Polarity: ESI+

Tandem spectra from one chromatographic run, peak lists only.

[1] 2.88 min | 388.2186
[89.0596, 100]
[133.0852, 55]
[349.1811, 29]
[177.1133, 27]
[361.1848, 18]
[305.1563, 17]
[172.0898, 13]
[217.1016, 13]
[388.2225, 12]
[173.0790, 10]
[166.0885, 10]
[144.0735, 10]
[317.1562, 9]
[261.1299, 8]
[203.1102, 8]
[101.0611, 7]
[377.7321, 7]
[291.1612, 7]
[273.1290, 7]
[188.1031, 7]
[195.1192, 6]
[335.1887, 6]

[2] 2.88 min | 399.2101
[399.2096, 100]
[396.7039, 17]
[397.2050, 7]
[89.0591, 5]
[388.7181, 2]
[349.1798, 2]
[388.2190, 2]
[211.0967, 2]
[133.0867, 2]
[381.0895, 2]
[393.2089, 1]
[189.0422, 1]
[396.2069, 1]
[101.0586, 1]
[209.1181, 1]
[397.7070, 1]
[317.1613, 1]
[307.1085, 1]
[247.1382, 1]
[181.0976, 1]
[148.0513, 1]
[374.6908, 1]

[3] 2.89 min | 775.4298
[775.4296, 100]
[771.4841, 1]
[772.4780, 1]
[754.4589, 1]
[89.0600, 1]

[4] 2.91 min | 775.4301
[775.4291, 100]
[772.4782, 2]
[771.4764, 1]
[89.0592, 1]
[755.4573, 1]
[754.4654, 1]

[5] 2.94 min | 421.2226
[421.2225, 100]
[418.7144, 13]
[419.2182, 8]
[205.0846, 8]
[167.0692, 6]
[217.0874, 5]
[173.0587, 5]
[89.0603, 5]
[235.0958, 4]
[418.2128, 4]
[265.1061, 3]
[133.0858, 3]
[410.2321, 3]
[330.1075, 2]
[401.1586, 2]
[419.7133, 2]
[206.0886, 2]
[190.0639, 2]
[315.0875, 2]
[405.2103, 2]
[203.0685, 2]
[177.1096, 2]

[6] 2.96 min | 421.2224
[421.2225, 100]
[418.7158, 13]
[205.0859, 7]
[133.0850, 5]
[235.0943, 4]
[89.0589, 4]
[173.0619, 4]
[419.2213, 4]
[217.0855, 4]
[190.0624, 3]
[405.2108, 3]
[418.2191, 2]
[167.0679, 2]
[265.1062, 2]
[410.2306, 2]
[349.1824, 2]
[177.1109, 2]
[393.2094, 1]
[361.1802, 1]
[410.7368, 1]
[315.0821, 1]
[331.1116, 1]

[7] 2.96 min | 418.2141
[418.2141, 100]
[89.0593, 12]
[410.2344, 9]
[205.0863, 9]
[133.0848, 8]
[217.0839, 5]
[393.2042, 5]
[396.2012, 5]
[167.0686, 4]
[399.2383, 3]
[173.0579, 3]
[410.7348, 3]
[261.1309, 3]
[383.1484, 3]
[349.1815, 3]
[235.0967, 3]
[411.2341, 3]
[190.0618, 3]
[265.1039, 3]
[269.1524, 2]
[233.0692, 2]
[90.0627, 2]

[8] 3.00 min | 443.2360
[443.2353, 100]
[440.7289, 14]
[440.2256, 9]
[432.2456, 6]
[441.2298, 5]
[133.0854, 5]
[89.0602, 4]
[393.2077, 2]
[437.2340, 2]
[432.7479, 2]
[349.1837, 2]
[189.0441, 1]
[177.1106, 1]
[441.7267, 1]
[405.2108, 1]
[225.1220, 1]
[217.1033, 1]
[418.7144, 1]
[433.2434, 1]
[261.1285, 1]
[305.1564, 1]
[173.0770, 1]

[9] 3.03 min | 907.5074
[907.5087, 100]
[903.5575, 2]
[904.5611, 2]
[905.4875, 1]
[133.0868, 1]
[886.5266, 1]
[89.0595, 1]

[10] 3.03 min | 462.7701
[454.2595, 100]
[133.0846, 65]
[89.0592, 54]
[454.7557, 38]
[443.2674, 26]
[449.2352, 24]
[349.1811, 24]
[455.2612, 23]
[437.2367, 21]
[393.2101, 21]
[361.1795, 19]
[440.2328, 17]
[405.2100, 17]
[269.1458, 17]
[291.1637, 17]
[177.1106, 16]
[207.0536, 15]
[189.0769, 14]
[217.1024, 13]
[305.1606, 13]
[101.0587, 12]
[357.1990, 11]

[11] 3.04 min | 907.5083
[907.5085, 100]
[903.5654, 2]
[904.5625, 1]
[133.0868, 1]
[89.0612, 1]
[886.5214, 1]

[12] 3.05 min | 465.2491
[465.2485, 100]
[462.2395, 22]
[462.7409, 19]
[454.2574, 8]
[463.2442, 7]
[89.0600, 6]
[133.0865, 5]
[454.7607, 3]
[437.2367, 3]
[449.2398, 2]
[440.2249, 2]
[349.1852, 2]
[463.7421, 2]
[177.1113, 2]
[455.2605, 2]
[393.2112, 1]
[225.1187, 1]
[410.2322, 1]
[247.1344, 1]
[291.1601, 1]
[189.0379, 1]
[172.0897, 1]

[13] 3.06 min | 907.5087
[907.5090, 100]
[903.5660, 2]
[904.5568, 1]
[886.5374, 1]
[89.0595, 1]
[271.0900, 1]
[133.0859, 1]
[181.0483, 1]

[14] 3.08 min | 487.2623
[487.2625, 100]
[484.2533, 26]
[484.7545, 17]
[476.2704, 8]
[485.2577, 6]
[133.0854, 5]
[89.0586, 5]
[476.7734, 4]
[481.2618, 2]
[349.1831, 2]
[437.2322, 2]
[393.2108, 2]
[177.1137, 2]
[101.0581, 1]
[291.1597, 1]
[449.2390, 1]
[313.1748, 1]
[477.2721, 1]
[269.1484, 1]
[261.1272, 1]
[485.7568, 1]
[305.1602, 1]

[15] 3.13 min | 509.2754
[509.2754, 100]
[506.2659, 22]
[506.7680, 17]
[181.0492, 11]
[498.2835, 11]
[507.2711, 8]
[89.0602, 6]
[133.0851, 4]
[498.7841, 4]
[393.2075, 3]
[437.2359, 2]
[481.2642, 2]
[182.0508, 2]
[349.1807, 2]
[499.2881, 2]
[449.2378, 2]
[484.7542, 1]
[507.7690, 1]
[305.1512, 1]
[343.1008, 1]
[233.0697, 1]
[269.1478, 1]

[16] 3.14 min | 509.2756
[509.2752, 100]
[506.2663, 26]
[506.7667, 17]
[181.0491, 9]
[498.2852, 8]
[89.0596, 7]
[498.7861, 6]
[507.2693, 6]
[133.0854, 4]
[393.2090, 2]
[177.1112, 2]
[343.1056, 2]
[449.2325, 2]
[484.2517, 2]
[481.2589, 2]
[349.1785, 1]
[437.2325, 1]
[507.7682, 1]
[493.2596, 1]
[361.1848, 1]
[484.7549, 1]
[269.1478, 1]

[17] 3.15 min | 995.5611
[995.5590, 100]
[992.6093, 2]
[133.0882, 1]
[991.6011, 1]
[499.1999, 1]
[515.1626, 1]
[512.2745, 1]
[89.0597, 1]
[580.3511, 1]
[521.6725, 1]
[992.3680, 1]
[134.0896, 1]
[506.7629, 1]
[196.0523, 1]
[702.2056, 1]
[992.4930, 1]
[974.5646, 1]

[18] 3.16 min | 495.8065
[133.0853, 100]
[89.0604, 88]
[177.1113, 44]
[493.2574, 37]
[437.2344, 31]
[151.0386, 26]
[101.0607, 22]
[87.0449, 20]
[144.0774, 17]
[481.2585, 17]
[393.2161, 17]
[185.0803, 16]
[297.1488, 16]
[405.2097, 13]
[349.1842, 13]
[415.2452, 12]
[487.8016, 11]
[210.1140, 11]
[189.1104, 11]
[261.1307, 11]
[487.2878, 10]
[459.2722, 10]

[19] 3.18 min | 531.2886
[531.2880, 100]
[528.2787, 22]
[528.7816, 15]
[520.2971, 9]
[520.7986, 8]
[89.0596, 7]
[529.2812, 7]
[133.0849, 6]
[177.1143, 2]
[437.2304, 2]
[481.2655, 2]
[525.2888, 2]
[269.1466, 1]
[349.1824, 1]
[393.2138, 1]
[493.2583, 1]
[449.2313, 1]
[521.2955, 1]
[233.0688, 1]
[529.7825, 1]
[291.1571, 1]
[251.0812, 1]

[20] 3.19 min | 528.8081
[520.2972, 100]
[520.7984, 53]
[89.0596, 39]
[133.0845, 38]
[177.1126, 27]
[525.2905, 16]
[251.0800, 16]
[481.2652, 15]
[506.2771, 14]
[210.1211, 13]
[437.2404, 12]
[518.3210, 12]
[349.1845, 11]
[233.0675, 11]
[405.2161, 10]
[269.1477, 10]
[207.0547, 10]
[305.1572, 9]
[247.1305, 9]
[521.3033, 9]
[291.1566, 9]
[482.2668, 9]

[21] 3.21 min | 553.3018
[553.3014, 100]
[550.2946, 22]
[550.7963, 15]
[542.8120, 9]
[542.3083, 9]
[551.2998, 7]
[133.0841, 4]
[89.0603, 4]
[481.2623, 3]
[305.1533, 2]
[393.2120, 2]
[551.8011, 2]
[437.2433, 2]
[543.3115, 1]
[537.2897, 1]
[525.2829, 1]
[177.1137, 1]
[184.0753, 1]
[349.1870, 1]
[207.0553, 1]
[165.0913, 1]
[449.2434, 1]

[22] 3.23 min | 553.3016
[553.3015, 100]
[550.2938, 22]
[550.7967, 12]
[542.3085, 9]
[551.2971, 7]
[542.8126, 7]
[89.0596, 5]
[177.1137, 4]
[133.0848, 3]
[481.2635, 2]
[543.3159, 2]
[551.7986, 2]
[537.2867, 1]
[449.2324, 1]
[184.0748, 1]
[393.2092, 1]
[493.2653, 1]
[305.1607, 1]
[525.2843, 1]
[401.2268, 1]
[349.1855, 1]
[482.2646, 1]

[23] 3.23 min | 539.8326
[89.0593, 100]
[133.0851, 86]
[177.1120, 32]
[437.2352, 30]
[537.2867, 21]
[481.2599, 20]
[531.3279, 19]
[393.2090, 18]
[525.2958, 16]
[538.2758, 13]
[349.1854, 11]
[166.0885, 11]
[101.0605, 10]
[449.2318, 10]
[493.2632, 10]
[221.1371, 10]
[144.0768, 9]
[258.1544, 9]
[305.1554, 9]
[531.8168, 8]
[269.1533, 8]
[482.2600, 8]

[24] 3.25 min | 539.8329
[133.0844, 100]
[89.0604, 100]
[537.2865, 44]
[437.2437, 42]
[177.1110, 31]
[538.2928, 24]
[493.2693, 22]
[481.2631, 21]
[393.2061, 17]
[531.3174, 16]
[221.1372, 15]
[280.1678, 15]
[305.1596, 15]
[87.0428, 12]
[525.2853, 11]
[349.1983, 11]
[265.1628, 11]
[538.2296, 11]
[463.2632, 10]
[107.0680, 10]
[260.1413, 10]
[144.0736, 9]

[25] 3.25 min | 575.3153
[575.3146, 100]
[572.3043, 25]
[572.8073, 11]
[564.3252, 8]
[564.8253, 6]
[573.3106, 4]
[133.0866, 4]
[89.0590, 3]
[177.1114, 3]
[393.2069, 3]
[481.2604, 2]
[525.2872, 2]
[437.2355, 2]
[537.2863, 2]
[269.1488, 2]
[539.2982, 1]
[305.1632, 1]
[493.2602, 1]
[134.0879, 1]
[251.0786, 1]
[349.1776, 1]
[291.1593, 1]

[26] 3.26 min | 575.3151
[575.3145, 100]
[572.3061, 20]
[572.8098, 15]
[564.3241, 7]
[133.0854, 6]
[573.3080, 6]
[564.8214, 5]
[177.1125, 3]
[437.2372, 3]
[89.0599, 2]
[525.2880, 2]
[565.3257, 2]
[449.2373, 1]
[573.8018, 1]
[166.0923, 1]
[481.2550, 1]
[335.1878, 1]
[537.2866, 1]
[493.2625, 1]
[291.1600, 1]
[221.1380, 1]
[321.1190, 1]

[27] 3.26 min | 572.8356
[564.3270, 100]
[564.8243, 83]
[89.0597, 81]
[133.0853, 65]
[177.1110, 47]
[565.3202, 27]
[553.3360, 25]
[437.2354, 25]
[570.3303, 24]
[569.3149, 21]
[525.2906, 20]
[537.2911, 20]
[571.2742, 20]
[207.0548, 19]
[349.1825, 19]
[493.2686, 19]
[561.8417, 19]
[393.2125, 18]
[276.1487, 17]
[134.0889, 16]
[189.0428, 16]
[481.2563, 14]

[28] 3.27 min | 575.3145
[575.3141, 100]
[572.3060, 19]
[572.8099, 11]
[564.3215, 11]
[573.3125, 7]
[564.8262, 7]
[133.0849, 7]
[89.0601, 5]
[565.3262, 3]
[177.1088, 3]
[221.1393, 2]
[573.8142, 2]
[481.2607, 2]
[291.1593, 1]
[134.0895, 1]
[550.2976, 1]
[520.3018, 1]
[569.3141, 1]
[437.2356, 1]
[542.3071, 1]
[393.2055, 1]
[537.2941, 1]

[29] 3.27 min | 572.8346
[133.0851, 100]
[564.3211, 88]
[89.0591, 85]
[564.8269, 41]
[177.1127, 35]
[565.3311, 19]
[437.2350, 17]
[269.1516, 14]
[357.2028, 13]
[553.3295, 13]
[569.3259, 11]
[570.3537, 11]
[87.0426, 10]
[525.2853, 10]
[569.2904, 10]
[393.2100, 9]
[309.1946, 9]
[371.2284, 9]
[327.1965, 9]
[349.1958, 8]
[277.0884, 8]
[291.1604, 8]

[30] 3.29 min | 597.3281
[597.3284, 100]
[594.3166, 19]
[594.8249, 17]
[586.3426, 10]
[586.8407, 9]
[133.0846, 7]
[595.3268, 7]
[89.0585, 5]
[177.1130, 4]
[587.3373, 3]
[525.2899, 3]
[595.2710, 3]
[393.2161, 2]
[481.2589, 2]
[569.3117, 2]
[437.2332, 2]
[349.1905, 2]
[564.3243, 2]
[207.0625, 2]
[537.2946, 2]
[305.1563, 1]
[277.0924, 1]

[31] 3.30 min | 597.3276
[597.3266, 100]
[594.3196, 16]
[594.8236, 16]
[586.3344, 12]
[595.3246, 8]
[586.8394, 7]
[587.3358, 5]
[133.0844, 4]
[89.0587, 3]
[177.1112, 3]
[481.2595, 2]
[587.8447, 2]
[313.1739, 1]
[166.0907, 1]
[221.1387, 1]
[538.3002, 1]
[437.2307, 1]
[291.1650, 1]
[188.1029, 1]
[269.1516, 1]
[564.3337, 1]
[134.0895, 1]

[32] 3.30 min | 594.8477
[586.3415, 100]
[586.8396, 61]
[133.0846, 55]
[593.3184, 35]
[89.0610, 31]
[177.1112, 30]
[393.2114, 19]
[587.3356, 18]
[583.8523, 17]
[305.1569, 16]
[221.1395, 14]
[481.2618, 13]
[581.3120, 13]
[575.3467, 12]
[564.8293, 12]
[537.2930, 11]
[227.1055, 11]
[591.3143, 10]
[188.0983, 10]
[493.2542, 9]
[184.0747, 9]
[584.3776, 9]

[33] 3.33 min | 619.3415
[619.3412, 100]
[540.0034, 37]
[616.3334, 15]
[616.8395, 15]
[558.0149, 13]
[608.3486, 12]
[477.9902, 12]
[413.9731, 11]
[245.9371, 10]
[331.9554, 10]
[475.9917, 10]
[455.9854, 9]
[393.9695, 9]
[617.3516, 9]
[608.8538, 7]
[287.9450, 7]
[89.0596, 7]
[415.9742, 6]
[289.9429, 6]
[541.0069, 5]
[246.9217, 5]
[329.9563, 5]

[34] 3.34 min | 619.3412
[619.3414, 100]
[540.0054, 34]
[477.9873, 19]
[558.0137, 15]
[616.3319, 15]
[393.9693, 14]
[475.9939, 13]
[413.9759, 12]
[245.9360, 11]
[133.0859, 10]
[287.9445, 10]
[608.3477, 10]
[455.9896, 10]
[247.9315, 10]
[289.9419, 10]
[331.9552, 9]
[269.9347, 8]
[617.3597, 8]
[267.9403, 7]
[351.9592, 7]
[243.9418, 7]
[616.8322, 7]

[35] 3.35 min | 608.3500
[133.0868, 100]
[608.3541, 63]
[89.0604, 47]
[177.1107, 34]
[525.2869, 27]
[221.1419, 26]
[606.3365, 17]
[597.3607, 17]
[581.3057, 15]
[526.2897, 14]
[605.3257, 13]
[569.3209, 13]
[597.8687, 13]
[437.2319, 13]
[131.0727, 12]
[481.2544, 12]
[166.0911, 12]
[313.1708, 11]
[591.3042, 11]
[167.0629, 10]
[493.2505, 10]
[102.0668, 10]

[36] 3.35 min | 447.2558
[447.2555, 100]
[445.2394, 13]
[429.2084, 8]
[445.1971, 4]
[430.2141, 3]
[249.1477, 3]
[251.0785, 3]
[133.0854, 3]
[259.0695, 2]
[177.1073, 2]
[273.0697, 2]
[427.2723, 2]
[391.2162, 2]
[209.1163, 2]
[221.0805, 2]
[89.0551, 2]
[99.0509, 2]
[218.0819, 2]
[166.0395, 2]
[97.0515, 2]
[291.1945, 2]
[305.1345, 2]

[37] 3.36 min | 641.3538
[641.3535, 100]
[638.8650, 13]
[638.3416, 12]
[133.0878, 9]
[630.3704, 8]
[639.3621, 7]
[630.8642, 5]
[525.2909, 4]
[631.3653, 3]
[437.2299, 3]
[481.2544, 3]
[639.3132, 3]
[283.0749, 3]
[177.1118, 3]
[89.0564, 2]
[169.0503, 2]
[151.0421, 2]
[349.1847, 2]
[221.1361, 2]
[608.3431, 2]
[621.3648, 2]
[588.3509, 2]

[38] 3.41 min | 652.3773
[89.0621, 100]
[133.0864, 74]
[649.8949, 64]
[177.1125, 59]
[649.2903, 48]
[525.2888, 38]
[650.3663, 38]
[166.0906, 36]
[325.1973, 35]
[649.3232, 35]
[569.3120, 31]
[366.1782, 28]
[247.1413, 27]
[615.3284, 27]
[333.1562, 26]
[652.3809, 26]
[145.0878, 26]
[349.1977, 26]
[151.0408, 24]
[393.2081, 24]
[425.1973, 24]
[437.2335, 24]

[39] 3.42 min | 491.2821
[491.2815, 100]
[489.2592, 11]
[473.2398, 6]
[89.0617, 5]
[283.1425, 4]
[435.2325, 3]
[331.1807, 3]
[195.1244, 3]
[102.0677, 3]
[271.1445, 3]
[474.2417, 3]
[297.0961, 2]
[301.1696, 2]
[249.1452, 2]
[298.6730, 2]
[448.7533, 2]
[385.1019, 2]
[280.0530, 2]
[166.0919, 2]
[367.2292, 2]
[197.1760, 2]
[313.0981, 2]

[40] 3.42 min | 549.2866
[549.2880, 100]
[547.2715, 8]
[339.1241, 5]
[546.2327, 3]
[341.1406, 3]
[503.2747, 3]
[546.3043, 3]
[193.0859, 3]
[277.1019, 2]
[189.0471, 2]
[107.0818, 2]
[547.2242, 2]
[133.0851, 2]
[319.0936, 2]
[201.1273, 2]
[307.0958, 2]
[415.2155, 2]
[293.1180, 2]
[289.1729, 2]
[154.0614, 2]
[308.1018, 2]
[229.0972, 2]

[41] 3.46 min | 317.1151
[317.1162, 100]
[107.0498, 62]
[185.0392, 35]
[299.1482, 27]
[249.0269, 27]
[260.0971, 26]
[219.0150, 15]
[201.0045, 15]
[253.0727, 14]
[249.0914, 13]
[194.0484, 13]
[115.0394, 13]
[213.1134, 12]
[247.0820, 12]
[281.1765, 11]
[212.0091, 11]
[271.1305, 11]
[110.9748, 11]
[261.0350, 10]
[291.0374, 10]
[315.0824, 10]
[133.0675, 9]

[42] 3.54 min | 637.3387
[637.3400, 100]
[635.3285, 10]
[635.3741, 5]
[177.1083, 4]
[635.2601, 3]
[415.1770, 3]
[202.0916, 3]
[99.0433, 3]
[467.2619, 3]
[133.0861, 2]
[624.3676, 2]
[634.2678, 2]
[591.3298, 2]
[477.2855, 2]
[225.0748, 2]
[265.1567, 2]
[588.2706, 2]
[283.1007, 2]
[375.1404, 2]
[465.1689, 2]
[150.0371, 2]
[245.1177, 2]

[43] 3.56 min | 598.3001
[184.0733, 100]
[598.2977, 50]
[595.3428, 18]
[125.0009, 8]
[596.3364, 8]
[133.0854, 7]
[191.0628, 5]
[537.2729, 4]
[293.1094, 4]
[211.0992, 4]
[351.2054, 3]
[436.7273, 3]
[87.0464, 3]
[233.0934, 3]
[233.1508, 3]
[446.2481, 3]
[481.2623, 3]
[167.0668, 3]
[596.2238, 3]
[159.0922, 3]
[495.2327, 3]
[188.0947, 3]

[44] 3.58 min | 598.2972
[184.0731, 100]
[598.3026, 46]
[595.3573, 21]
[595.3114, 9]
[596.3284, 7]
[185.0788, 7]
[124.9996, 5]
[596.2858, 4]
[177.1143, 4]
[89.0609, 4]
[87.0425, 3]
[239.1316, 3]
[305.1502, 3]
[127.0040, 3]
[223.1368, 3]
[453.2139, 3]
[541.2722, 3]
[579.3484, 3]
[343.0995, 3]
[580.2937, 3]
[457.2080, 3]
[146.0796, 2]

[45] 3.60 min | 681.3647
[681.3650, 100]
[679.3561, 6]
[679.2309, 4]
[351.2168, 3]
[265.1352, 3]
[352.2191, 3]
[215.1313, 3]
[311.1877, 2]
[125.0587, 2]
[257.1043, 2]
[367.2032, 2]
[457.1301, 2]
[319.1407, 2]
[302.1451, 2]
[424.1637, 2]
[509.2404, 2]
[567.2886, 2]
[145.0951, 2]
[197.1287, 2]
[244.1488, 2]
[437.1849, 2]
[463.2054, 2]

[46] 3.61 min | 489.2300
[489.2297, 100]
[487.2536, 34]
[431.2226, 6]
[278.1141, 4]
[193.0919, 4]
[487.2014, 4]
[133.0891, 4]
[188.1035, 4]
[259.1414, 4]
[89.0586, 4]
[277.0282, 4]
[213.1374, 4]
[337.1124, 3]
[468.2040, 3]
[335.1835, 3]
[329.1222, 3]
[349.2110, 3]
[457.2606, 3]
[357.1020, 3]
[439.1758, 3]
[100.0807, 3]
[407.7349, 3]

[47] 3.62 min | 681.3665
[681.3666, 100]
[679.2974, 2]
[525.1942, 2]
[367.1999, 2]
[215.1248, 1]
[667.2592, 1]
[351.2215, 1]
[679.4122, 1]
[181.0488, 1]
[493.2664, 1]
[526.2241, 1]
[89.0614, 1]
[397.1874, 1]
[439.1699, 1]
[645.8337, 1]
[674.7108, 1]
[352.2139, 1]
[263.1223, 1]
[540.5952, 1]
[360.2281, 1]
[239.1011, 1]
[251.0765, 1]

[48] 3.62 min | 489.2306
[487.2486, 100]
[489.2318, 79]
[133.0894, 8]
[232.1276, 8]
[431.2300, 8]
[121.1069, 7]
[155.1041, 6]
[319.1154, 6]
[317.1552, 6]
[199.1353, 5]
[227.0602, 5]
[461.2632, 5]
[89.0595, 5]
[252.0686, 5]
[486.2680, 5]
[472.2358, 4]
[131.0873, 4]
[487.1645, 4]
[392.2175, 4]
[345.1933, 4]
[469.2523, 4]
[271.1484, 4]

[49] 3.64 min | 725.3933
[725.3937, 100]
[723.3724, 4]
[373.1888, 3]
[345.1689, 2]
[537.2928, 2]
[215.1293, 2]
[411.2102, 2]
[245.1360, 2]
[571.2207, 2]
[183.1016, 1]
[722.4589, 1]
[327.2191, 1]
[365.2070, 1]
[543.2653, 1]
[393.2276, 1]
[391.2018, 1]
[624.3381, 1]
[722.3795, 1]
[241.1321, 1]
[723.2111, 1]
[449.2384, 1]
[650.3384, 1]

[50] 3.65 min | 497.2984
[215.1280, 100]
[479.2801, 41]
[216.1305, 27]
[495.2621, 25]
[133.0834, 23]
[89.0608, 17]
[494.2853, 12]
[259.1571, 11]
[347.2089, 10]
[197.1219, 9]
[303.1811, 9]
[435.2623, 9]
[391.2353, 8]
[125.0995, 8]
[233.0781, 8]
[99.0429, 7]
[124.0829, 7]
[175.1185, 6]
[173.1176, 6]
[123.0759, 6]
[201.1079, 6]
[311.1097, 6]

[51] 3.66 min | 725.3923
[725.3912, 100]
[723.3808, 3]
[543.2773, 2]
[245.1406, 1]
[327.1468, 1]
[207.0742, 1]
[293.1763, 1]
[181.0491, 1]
[184.0720, 1]
[722.4174, 1]
[537.3456, 1]
[133.0891, 1]
[171.1049, 1]
[99.0431, 1]
[135.0437, 1]
[358.1891, 1]
[537.2902, 1]
[409.2058, 1]
[451.2195, 1]
[215.1307, 1]
[273.1140, 1]
[517.7144, 1]

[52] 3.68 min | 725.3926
[725.3929, 100]
[537.2869, 2]
[722.3348, 1]
[705.3922, 1]
[723.3808, 1]
[395.1674, 1]
[496.2523, 1]
[711.3704, 1]
[723.3450, 1]
[155.0677, 1]
[379.2198, 1]
[394.1879, 1]
[410.2580, 1]
[399.2117, 1]
[554.2338, 1]
[565.2798, 1]
[723.2820, 1]
[331.1883, 1]
[421.1891, 1]
[721.9302, 1]
[317.1444, 1]
[403.1830, 1]

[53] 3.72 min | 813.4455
[813.4444, 100]
[810.4123, 2]
[811.4360, 2]
[810.4809, 2]
[625.3296, 2]
[89.0603, 1]
[809.4970, 1]
[357.1348, 1]
[443.1554, 1]
[409.2490, 1]
[439.1857, 1]
[320.0544, 1]
[301.0964, 1]
[414.2155, 1]
[705.4122, 1]
[763.4026, 1]
[287.1530, 1]
[487.7218, 1]
[463.2228, 1]
[411.2000, 1]
[333.2469, 1]
[553.2532, 1]

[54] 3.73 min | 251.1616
[251.1612, 100]
[184.0763, 11]
[182.9932, 7]
[181.1040, 7]
[209.1541, 7]
[212.9949, 6]
[108.0488, 6]
[165.1292, 6]
[192.1071, 6]
[217.1226, 6]
[121.1001, 5]
[161.0574, 5]
[234.1492, 5]
[238.0858, 5]
[177.0326, 5]
[155.1094, 4]

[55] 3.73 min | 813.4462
[813.4453, 100]
[810.5016, 2]
[809.4877, 2]
[811.4117, 2]
[215.1264, 2]
[216.1297, 1]
[809.4151, 1]
[427.2035, 1]
[792.4545, 1]
[425.2066, 1]
[810.4148, 1]
[137.0948, 1]
[133.0846, 1]
[375.1862, 1]
[260.1458, 1]
[579.6973, 1]
[625.3382, 1]
[317.1769, 1]

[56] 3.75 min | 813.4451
[813.4462, 100]
[809.4885, 2]
[810.4515, 2]
[215.1280, 1]
[809.4114, 1]
[792.4560, 1]
[811.4628, 1]
[409.2342, 1]
[419.2581, 1]
[427.1996, 1]
[810.4084, 1]
[477.2054, 1]
[435.2391, 1]
[413.2101, 1]
[764.9000, 1]
[301.1293, 1]
[625.3555, 1]
[437.2693, 1]
[793.4417, 1]
[425.1987, 1]
[564.1832, 1]

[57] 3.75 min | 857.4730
[857.4706, 100]
[855.4591, 3]
[853.5221, 2]
[435.2379, 2]
[853.4279, 2]
[855.4061, 2]
[291.1949, 2]
[669.3677, 2]
[215.1276, 1]
[670.3757, 1]
[450.2593, 1]
[177.1198, 1]
[465.2482, 1]
[413.2069, 1]
[838.5118, 1]
[216.1356, 1]
[313.1061, 1]
[133.1019, 1]
[369.2012, 1]
[301.0932, 1]
[89.0600, 1]
[216.1033, 1]

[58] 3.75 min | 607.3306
[607.3287, 100]
[603.8400, 4]
[605.2758, 4]
[604.3463, 4]
[184.0697, 4]
[605.3100, 4]
[297.1259, 3]
[335.1776, 3]
[135.0777, 3]
[605.3973, 3]
[571.2800, 3]
[604.2838, 3]
[205.0856, 3]
[587.3038, 2]
[215.1345, 2]
[585.3077, 2]
[279.1136, 2]
[225.1669, 2]
[190.0648, 2]
[275.1667, 2]
[507.3024, 2]
[308.1844, 2]

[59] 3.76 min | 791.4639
[215.1284, 100]
[791.4536, 39]
[133.0876, 34]
[216.1272, 32]
[409.2271, 20]
[303.1900, 18]
[787.4036, 18]
[773.4530, 17]
[221.1385, 16]
[431.2095, 15]
[259.1566, 13]
[167.0723, 12]
[432.6710, 12]
[223.0971, 12]
[449.2417, 12]
[450.2562, 12]
[421.3086, 12]
[443.1591, 12]
[448.2158, 12]
[320.1807, 11]
[774.4689, 11]
[165.0580, 11]

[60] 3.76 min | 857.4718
[857.4733, 100]
[853.5178, 3]
[215.1251, 2]
[89.0605, 2]
[854.5206, 1]
[855.4337, 1]
[669.3654, 1]
[133.0872, 1]
[854.4633, 1]
[189.1132, 1]
[853.4523, 1]
[483.1888, 1]
[823.5322, 1]
[855.5920, 1]
[447.2499, 1]
[181.0515, 1]
[491.2479, 1]
[367.1808, 1]
[840.2841, 1]
[855.5092, 1]

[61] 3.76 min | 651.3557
[651.3576, 100]
[649.3593, 5]
[649.3003, 3]
[89.0580, 2]
[184.0717, 2]
[648.3119, 2]
[367.1766, 2]
[591.3638, 1]
[453.2625, 1]
[463.2402, 1]
[341.2057, 1]
[416.1217, 1]
[169.1197, 1]
[206.9937, 1]
[509.7928, 1]
[603.3157, 1]
[515.7016, 1]
[127.1105, 1]
[465.2459, 1]
[247.1316, 1]
[401.1222, 1]
[431.2062, 1]

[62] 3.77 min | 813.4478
[813.4447, 100]
[625.3409, 2]
[811.3643, 2]
[811.4404, 2]
[415.1970, 2]
[811.4792, 1]
[133.0853, 1]
[809.4045, 1]
[167.0707, 1]
[809.4867, 1]
[221.1142, 1]
[810.5577, 1]
[429.2014, 1]
[465.2578, 1]
[189.1312, 1]
[409.2423, 1]
[403.1979, 1]
[491.1602, 1]
[549.3051, 1]
[627.2743, 1]
[809.7965, 1]
[252.9089, 1]

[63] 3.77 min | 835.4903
[215.1264, 100]
[835.4923, 87]
[259.1532, 56]
[133.0860, 55]
[391.2235, 29]
[443.1588, 23]
[347.2006, 19]
[831.4149, 17]
[493.2552, 17]
[303.1839, 16]
[453.2459, 15]
[245.0418, 15]
[429.1774, 15]
[592.2455, 15]
[818.4471, 15]
[833.7695, 14]
[425.2146, 14]
[427.2518, 14]
[451.2652, 14]
[216.1334, 14]
[262.1061, 14]
[211.1441, 13]
